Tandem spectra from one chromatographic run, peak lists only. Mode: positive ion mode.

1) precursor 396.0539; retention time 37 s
237.0279 999
219.0179 737
281.1495 545
231.0479 259
275.9923 256
98.9754 225
311.1652 156
128.9875 156
116.9871 152
368.0719 152
277.0030 137
374.0381 108
355.1049 80
150.0565 74
266.0372 67
146.9979 65
278.0359 63
238.0344 60

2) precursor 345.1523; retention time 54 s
345.1524 999
164.0343 158
165.0378 56
136.0393 34
203.0557 31
168.0293 27
165.0908 22
182.0476 22
170.0274 21
166.0509 18
242.0486 17
196.0432 17
111.0440 17
183.0991 14
327.1404 14
113.0244 13
210.0251 13
85.0293 12

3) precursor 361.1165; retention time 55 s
164.0343 999
361.1180 564
182.0448 513
317.1205 377
180.0291 293
136.0394 286
85.0285 244
127.0405 191
152.0343 142
145.0496 121
97.0295 98
181.0339 92
113.0247 89
165.0397 82
318.1288 75
260.1174 66
169.0522 59
275.1137 59

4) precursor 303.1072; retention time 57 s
101.0612 999
125.0981 267
143.1090 250
86.0977 220
127.0409 183
107.0871 176
81.0348 174
85.0296 165
99.0455 155
285.0986 146
97.0298 136
303.1096 106
161.0625 98
109.0300 79
213.0443 71
181.0883 70
203.0556 67
199.1835 66

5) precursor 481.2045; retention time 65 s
319.1512 999
277.1291 585
302.1240 312
481.2032 302
320.1537 224
278.1320 105
259.1189 75
303.1317 69
140.0680 68
319.1153 52
277.1016 29
301.1446 28
231.0786 16
284.1165 13
233.1421 11
188.0726 10

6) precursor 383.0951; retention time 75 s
185.0422 999
221.0426 501
204.1049 223
237.0286 217
323.0938 157
275.0956 52
213.1251 47
219.0192 40
101.0602 39
236.0255 38
85.0293 37
205.1073 34
339.0792 33
185.1183 32
147.0453 31
186.0479 31
97.0289 30
81.0513 23

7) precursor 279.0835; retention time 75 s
149.0253 999
200.9186 971
228.9164 717
218.9335 651
84.9606 644
85.0294 639
101.0606 584
219.0605 522
256.9113 449
237.9118 308
274.9228 265
81.0707 261
251.0373 255
95.0862 255
246.9260 223
80.9486 219
97.0293 216
256.8867 197

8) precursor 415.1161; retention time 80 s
122.0271 999
132.0459 116
284.0836 91
85.0293 76
127.0400 40
166.0519 37
253.0674 31
248.0590 27
296.1041 27
100.0225 27
133.0497 25
150.0571 24
109.0294 22
267.7051 22
145.0504 21
263.2877 20
180.0135 19
96.9308 19

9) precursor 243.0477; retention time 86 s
243.0475 999
139.0393 247
166.0501 214
220.9088 124
102.0922 116
185.0232 53
86.0972 42
193.1403 39
84.9605 37
184.0715 35
219.9535 33
186.0185 32
85.1030 32
185.9196 32
224.0941 31
123.1177 30

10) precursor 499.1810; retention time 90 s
499.1782 999
140.0682 818
271.0829 78
250.0852 75
141.0732 62
205.0504 49
251.0911 41
337.0933 16
485.4375 13
201.1792 13
382.3027 12

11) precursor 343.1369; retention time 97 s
148.0393 999
166.0500 373
343.1364 113
120.0445 96
117.0910 50
89.0599 47
181.0835 46
85.0287 45
133.0876 38
116.0719 37
183.0654 36
164.0363 28
289.0575 22
181.0508 20
127.0402 19
327.2065 18
185.0449 18
84.9604 18

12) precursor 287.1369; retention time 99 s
86.0975 999
116.0721 742
185.0445 736
157.1355 663
91.0553 648
143.1200 628
97.0294 576
166.0518 561
168.0313 440
85.0289 369
90.9776 295
240.0198 289
127.0403 260
194.0464 251
124.0878 236
148.0411 222
237.9100 193
84.9606 192

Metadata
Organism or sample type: Zea mays
MS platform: Q-Exactive
Preparation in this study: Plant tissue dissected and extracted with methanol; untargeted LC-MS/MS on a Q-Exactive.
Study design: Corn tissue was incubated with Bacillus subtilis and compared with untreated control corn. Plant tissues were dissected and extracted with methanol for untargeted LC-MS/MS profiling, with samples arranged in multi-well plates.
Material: corn plant tissue
Treatment: untreated control
Extract: methanol
Project: Corn-Bacillus Interaction V
Tags: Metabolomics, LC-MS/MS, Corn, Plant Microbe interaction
